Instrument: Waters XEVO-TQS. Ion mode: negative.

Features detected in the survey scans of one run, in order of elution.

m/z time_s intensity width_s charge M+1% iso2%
324.897 82 4.3e6 42 - - -
157.039 82 3.9e6 42 - - -
266.513 82 3.6e6 21 - - -
265.169 82 3.5e6 40 - - -
382.959 82 3.5e6 18 - - -
140.713 82 3.1e6 34 - - -
382.703 82 3.0e6 18 - - -
310.685 82 3.0e6 34 - - -
265.233 82 2.9e6 16 - - -
146.859 82 2.5e6 21 - - -
231.623 84 4.2e6 42 - - -
264.913 84 4.1e6 34 - - -
375.021 84 4.0e6 26 - - -
292.953 84 3.9e6 32 - - -
201.150 84 3.7e6 55 - - -
179.318 84 3.7e6 42 - - -
325.473 84 3.6e6 24 - - -
140.905 84 3.5e6 55 - - -
274.964 84 3.5e6 13 - - -
338.725 84 3.4e6 18 - - -
212.929 84 3.4e6 29 - - -
267.858 84 2.9e6 32 - - -
231.495 84 2.4e6 24 - - -
274.836 84 2.3e6 26 - - -
324.705 87 4.2e6 34 - - -
324.833 87 4.1e6 32 - - -
156.975 87 3.7e6 32 - - -
212.993 87 3.7e6 29 - - -
218.819 87 3.4e6 50 - - -
283.542 87 3.4e6 50 - - -
293.145 87 3.3e6 37 - - -
217.539 87 2.9e6 58 - - -
213.057 87 2.9e6 37 - - -
237.897 87 2.8e6 11 - - -
221.188 87 2.8e6 37 - - -
298.970 87 2.7e6 47 - - -
236.104 87 2.6e6 21 - - -
239.113 87 2.3e6 32 - - -
238.153 87 2.3e6 18 - - -
220.868 90 3.7e6 71 - - -
292.825 90 3.7e6 26 - - -
267.410 90 3.5e6 42 - - -
235.848 90 3.5e6 29 - - -
240.586 90 3.3e6 37 - - -
140.969 90 3.3e6 53 - - -
267.538 90 3.3e6 16 - - -
339.045 90 3.2e6 26 - - -
170.932 90 3.2e6 32 - - -
225.541 90 2.9e6 26 - - -
382.831 90 2.8e6 21 - - -
232.263 90 2.7e6 34 - - -
237.577 90 2.6e6 24 - - -
218.627 90 2.5e6 18 - - -
292.697 92 4.3e6 24 - - -
118.689 92 4.1e6 58 - - -
298.842 92 3.9e6 34 - - -
231.687 92 3.8e6 42 - - -
282.710 92 3.5e6 50 - - -
196.732 92 3.4e6 42 - - -
293.081 92 3.3e6 40 - - -
193.019 92 3.2e6 34 - - -
339.237 92 3.2e6 24 - - -
382.895 92 3.1e6 37 - - -
219.523 92 3.0e6 37 - - -
241.354 92 3.0e6 21 - - -
226.053 92 3.0e6 34 - - -
293.273 92 2.9e6 21 - - -
225.221 92 2.7e6 24 - - -
274.580 92 2.1e6 13 - - -
218.051 95 4.1e6 97 - - -
197.180 95 3.7e6 37 - - -
218.115 95 3.7e6 50 - - -
225.093 95 3.3e6 21 - - -
118.817 95 3.3e6 34 - - -
222.852 95 3.2e6 21 - - -
217.731 95 3.2e6 55 - - -
58.442 95 3.2e6 67 - - -
137.832 95 3.0e6 16 - - -
383.151 95 3.0e6 24 - - -
293.209 95 2.7e6 21 - - -
238.921 95 2.7e6 50 - - -
220.804 95 2.7e6 29 - - -
198.909 95 2.6e6 21 - - -
151.085 95 2.6e6 47 - - -
211.137 95 2.2e6 18 - - -
169.139 98 4.0e6 50 - - -
219.587 98 3.9e6 50 - - -
197.116 98 3.9e6 42 - - -
217.795 98 3.9e6 58 - - -
119.009 98 3.8e6 100 - - -
193.083 98 3.7e6 24 - - -
172.660 98 3.5e6 29 - - -
169.203 98 3.4e6 47 - - -
374.765 98 3.4e6 50 - - -
201.278 98 3.3e6 34 - - -
178.614 98 3.3e6 53 - - -
172.980 98 3.2e6 26 - - -
224.901 98 3.1e6 42 - - -
192.955 98 3.0e6 32 - - -
221.060 98 3.0e6 32 - - -
374.893 98 3.0e6 16 - - -
137.896 98 2.9e6 16 - - -
293.017 98 2.9e6 42 - - -
173.108 98 2.8e6 24 - - -
235.976 98 2.8e6 18 - - -
157.231 98 2.6e6 16 - - -
137.960 98 2.6e6 13 - - -
174.517 98 2.6e6 13 - - -
264.721 98 2.5e6 37 - - -
267.602 98 2.4e6 21 - - -
168.563 98 2.3e6 21 - - -
235.720 98 2.2e6 26 - - -
119.137 100 4.3e6 50 - - -
174.709 100 4.2e6 47 - - -
175.093 100 4.0e6 34 - - -
196.860 100 3.9e6 37 - - -
174.773 100 3.8e6 45 - - -
174.581 100 3.4e6 18 - - -
192.891 100 3.3e6 34 - - -
222.788 100 3.3e6 26 - - -
218.179 100 3.3e6 47 - - -
374.637 100 3.3e6 34 - - -
175.157 100 3.2e6 32 - - -
375.085 100 3.2e6 16 - - -
374.701 100 3.0e6 66 - - -
196.668 100 3.0e6 24 - - -
292.761 100 3.0e6 34 - - -
219.459 100 3.0e6 11 - - -
196.924 100 2.9e6 32 - - -
193.147 100 2.9e6 24 - - -
150.957 100 2.9e6 34 - - -
225.669 100 2.9e6 32 - - -
150.765 100 2.4e6 24 - - -
169.267 100 2.4e6 24 - - -
244.363 100 2.4e6 26 - - -
224.773 100 2.4e6 29 - - -
225.925 103 4.1e6 34 - - -
174.837 103 4.0e6 53 - - -
220.740 103 4.0e6 29 - - -
225.733 103 3.5e6 34 - - -
220.228 103 3.5e6 37 - - -
200.637 103 3.5e6 58 - - -
135.527 103 3.4e6 47 - - -
217.667 103 3.4e6 53 - - -
209.920 103 3.3e6 26 - - -
220.932 103 3.3e6 32 - - -
172.852 103 3.2e6 34 - - -
218.947 103 3.1e6 58 - - -
220.676 103 3.0e6 32 - - -
225.861 103 2.8e6 34 - - -
174.901 105 4.2e6 50 - - -
141.097 105 3.9e6 61 - - -
174.645 105 3.6e6 40 - - -
210.048 105 3.4e6 29 - - -
218.883 105 3.3e6 66 - - -
146.795 105 3.3e6 29 - - -
374.573 105 3.2e6 47 - - -
221.124 105 2.9e6 18 - - -
156.847 105 2.9e6 40 - - -
140.777 105 2.9e6 24 - - -
141.161 105 2.8e6 45 - - -
425.080 105 2.4e6 29 - - -
248.908 105 2.2e6 21 - - -
254.606 105 2.2e6 13 - - -
240.842 108 3.7e6 13 - - -
210.112 108 2.8e6 13 - - -
146.859 111 2.2e6 30 - - -
424.632 111 2.1e6 18 - - -
150.893 111 1.8e6 21 - - -
159.088 111 1.7e6 21 - - -
209.792 116 2.6e6 29 - - -
221.828 116 2.5e6 13 - - -
209.664 116 2.1e6 16 - - -
114.400 121 2.9e6 16 - - -
248.972 121 1.4e6 13 - - -
135.143 127 4.1e6 30 - - -
135.207 127 3.2e6 14 - - -
178.806 127 2.4e6 38 - - -
147.051 127 1.6e6 33 - - -
146.987 129 2.2e6 85 - - -
218.627 129 1.8e6 27 - - -
397.746 129 1.6e6 30 - - -
248.716 129 1.4e6 16 - - -
147.244 129 9.3e5 14 - - -
147.179 132 2.5e6 27 - - -
134.503 132 2.5e6 22 - - -
135.271 132 2.2e6 22 - - -
133.415 132 1.8e6 14 - - -
170.740 132 1.2e6 17 - - -
169.907 134 1.2e6 22 - - -
187.257 134 1.2e6 20 - - -
425.400 134 1.0e6 20 - - -
140.713 138 1.5e6 22 - - -
231.751 138 1.4e6 20 - - -
231.815 138 1.1e6 27 - - -
397.938 141 2.1e6 20 - - -
397.874 141 1.8e6 27 - - -
187.961 141 1.6e6 20 - - -
199.165 141 1.1e6 25 - - -
187.769 143 1.6e6 25 - - -
174.901 143 1.4e6 43 - - -
174.581 143 1.2e6 25 - - -
146.603 143 9.7e5 21 - - -
398.066 143 9.1e5 16 - - -
136.744 146 2.4e6 13 - - -
187.705 146 2.4e6 35 - - -
161.200 149 1.4e6 26 - - -
255.566 149 1.3e6 25 - - -
127.909 149 1.1e6 25 - - -
187.641 151 1.7e6 30 - - -
172.980 151 1.6e6 25 - - -
189.946 151 1.6e6 11 - - -
187.577 151 1.5e6 22 - - -
189.818 151 1.5e6 16 - - -
160.624 154 4.2e6 16 - - -
162.993 154 4.1e6 11 - - -
162.737 154 4.0e6 21 - - -
160.944 154 3.8e6 16 - - -
160.560 154 3.8e6 8 - - -
162.801 154 3.6e6 8 - - -
115.296 154 3.2e6 67 - - -
162.865 154 3.2e6 8 - - -
160.752 154 3.2e6 13 - - -
161.008 154 3.2e6 11 - - -
162.609 154 3.0e6 11 - - -
160.688 154 2.7e6 18 - - -
225.733 154 2.7e6 34 - - -
162.673 154 2.7e6 13 - - -
124.259 154 2.5e6 64 - - -
162.929 154 2.3e6 18 - - -
161.072 154 2.3e6 25 - - -
187.513 154 2.1e6 30 - - -
126.244 154 2.0e6 62 - - -
163.057 154 1.9e6 21 - - -
215.234 154 1.6e6 34 - - -
161.136 154 1.5e6 18 - - -
125.348 154 1.2e6 40 - - -
217.731 157 1.8e6 54 - - -
127.781 157 1.6e6 37 - - -
227.334 157 1.3e6 16 - - -
204.095 159 3.2e6 24 - - -
203.582 159 3.2e6 32 - - -
123.427 159 3.1e6 45 - - -
125.476 159 2.9e6 37 - - -
125.412 159 2.8e6 62 - - -
218.051 159 2.0e6 38 - - -
218.179 159 1.6e6 59 - - -
157.103 159 1.3e6 54 - - -
200.445 159 1.3e6 45 - - -
156.655 159 9.3e5 54 - - -
203.838 162 4.3e6 21 - - -
123.491 162 4.0e6 50 - - -
233.224 162 4.0e6 32 - - -
212.673 162 3.9e6 48 - - -
221.956 162 3.9e6 24 - - -
221.444 162 3.7e6 11 - - -
223.429 162 3.6e6 29 - - -
213.121 162 3.4e6 21 - - -
224.005 162 3.4e6 21 - - -
221.700 162 3.2e6 24 - - -
126.180 162 2.9e6 50 - - -
221.316 162 2.9e6 24 - - -
221.572 162 2.8e6 18 - - -
235.272 162 2.8e6 42 - - -
225.925 162 2.8e6 32 - - -
203.518 162 2.8e6 26 - - -
206.143 162 2.7e6 24 - - -
214.274 162 2.7e6 24 - - -
123.363 162 2.6e6 16 - - -
225.797 162 2.6e6 32 - - -
236.617 162 2.5e6 18 - - -
315.103 162 2.4e6 21 - - -
225.541 162 2.3e6 29 - - -
225.477 162 2.3e6 26 - - -
223.365 162 2.2e6 21 - - -
223.301 162 2.2e6 47 - - -
226.053 162 2.1e6 40 - - -
203.326 162 1.9e6 59 - - -
222.084 162 1.8e6 34 - - -
212.289 162 1.8e6 21 - - -
225.349 162 1.7e6 37 - - -
156.911 162 1.7e6 32 - - -
127.973 162 1.6e6 32 - - -
156.783 162 1.6e6 51 - - -
205.311 162 1.6e6 13 - - -
232.135 162 1.3e6 59 - - -
213.249 162 1.2e6 29 - - -
60.043 162 1.1e6 47 - - -
312.350 162 1.1e6 29 - - -
225.285 162 9.7e5 32 - - -
212.929 164 4.3e6 26 - - -
212.801 164 4.1e6 29 - - -
205.759 164 4.0e6 21 - - -
215.042 164 4.0e6 29 - - -
212.609 164 4.0e6 26 - - -
215.106 164 4.0e6 35 - - -
223.621 164 4.0e6 37 - - -
204.159 164 3.9e6 18 - - -
205.567 164 3.8e6 18 - - -
212.865 164 3.8e6 24 - - -
203.646 164 3.7e6 16 - - -
204.223 164 3.6e6 13 - - -
212.481 164 3.3e6 18 - - -
223.749 164 3.2e6 32 - - -
205.631 164 3.2e6 21 - - -
205.887 164 2.9e6 24 - - -
221.892 164 2.9e6 34 - - -
203.454 164 2.7e6 24 - - -
205.375 164 2.7e6 16 - - -
203.262 164 2.6e6 26 - - -
212.353 164 2.5e6 29 - - -
203.390 164 2.5e6 37 - - -
206.079 164 2.4e6 42 - - -
221.380 164 2.4e6 24 - - -
224.069 164 2.3e6 29 - - -
213.185 164 2.1e6 24 - - -
221.764 164 2.0e6 37 - - -
215.170 164 1.9e6 43 - - -
117.281 164 1.9e6 50 - - -
314.910 164 1.7e6 40 - - -
217.539 164 1.6e6 37 - - -
220.996 164 1.5e6 40 - - -
207.744 164 1.2e6 13 - - -
147.884 164 8.0e5 29 - - -
203.966 167 4.2e6 21 - - -
214.658 167 4.1e6 24 - - -
126.116 167 3.7e6 47 - - -
223.877 167 3.6e6 24 - - -
206.015 167 3.4e6 26 - - -
205.823 167 3.3e6 32 - - -
133.094 167 3.1e6 29 - - -
132.966 167 3.0e6 24 - - -
214.530 167 3.0e6 34 - - -
205.695 167 2.9e6 29 - - -
221.636 167 2.7e6 37 - - -
133.158 167 2.4e6 29 - - -
137.064 167 2.4e6 24 - - -
314.654 167 2.2e6 8 - - -
314.590 167 2.2e6 21 - - -
128.101 167 2.2e6 32 - - -
314.975 167 2.0e6 42 - - -
233.416 167 1.9e6 24 - - -
202.878 167 1.9e6 40 - - -
205.439 167 1.9e6 41 - - -
225.413 167 1.8e6 29 - - -
214.338 167 1.8e6 59 - - -
231.815 167 1.7e6 21 - - -
174.965 167 1.7e6 66 - - -
314.462 167 1.6e6 26 - - -
202.750 167 1.6e6 24 - - -
202.622 167 1.6e6 21 - - -
314.718 167 1.5e6 37 - - -
202.046 167 1.4e6 64 - - -
315.231 167 1.4e6 29 - - -
217.603 167 1.3e6 45 - - -
147.244 167 1.3e6 24 - - -
305.756 167 1.0e6 16 - - -
224.197 167 1.0e6 18 - - -
374.829 167 8.8e5 16 - - -
156.591 167 8.5e5 26 - - -
233.288 170 4.2e6 24 - - -
205.951 170 4.1e6 21 - - -
135.143 170 3.8e6 18 - - -
205.503 170 2.6e6 16 - - -
312.862 170 2.0e6 26 - - -
254.926 170 1.8e6 24 - - -
173.044 170 1.2e6 21 - - -
375.149 170 8.0e5 24 - - -
201.150 172 3.6e6 37 - - -
233.352 172 2.5e6 21 - - -
238.985 172 2.2e6 13 - - -
202.942 172 1.8e6 45 - - -
127.717 172 1.4e6 24 - - -
157.167 172 1.3e6 26 - - -
232.327 172 1.2e6 42 - - -
132.710 175 3.5e6 21 - - -
232.455 175 3.2e6 24 - - -
164.658 175 2.6e6 11 - - -
136.808 175 2.5e6 37 - - -
146.795 175 2.2e6 37 - - -
140.393 175 2.1e6 21 - - -
203.006 175 2.0e6 29 - - -
374.701 175 2.0e6 26 - - -
136.936 175 1.6e6 24 - - -
380.591 175 1.1e6 11 - - -
232.519 178 4.3e6 26 - - -
200.894 178 4.2e6 42 - - -
134.823 178 4.1e6 18 - - -
134.567 178 4.1e6 16 - - -
134.887 178 4.1e6 24 - - -
135.079 178 3.9e6 21 - - -
298.778 178 3.6e6 26 - - -
134.439 178 3.3e6 21 - - -
201.086 178 3.3e6 45 - - -
299.098 178 3.3e6 13 - - -
217.475 178 3.0e6 16 - - -
299.226 178 3.0e6 21 - - -
134.503 178 3.0e6 24 - - -
132.646 178 2.8e6 18 - - -
299.162 178 2.7e6 29 - - -
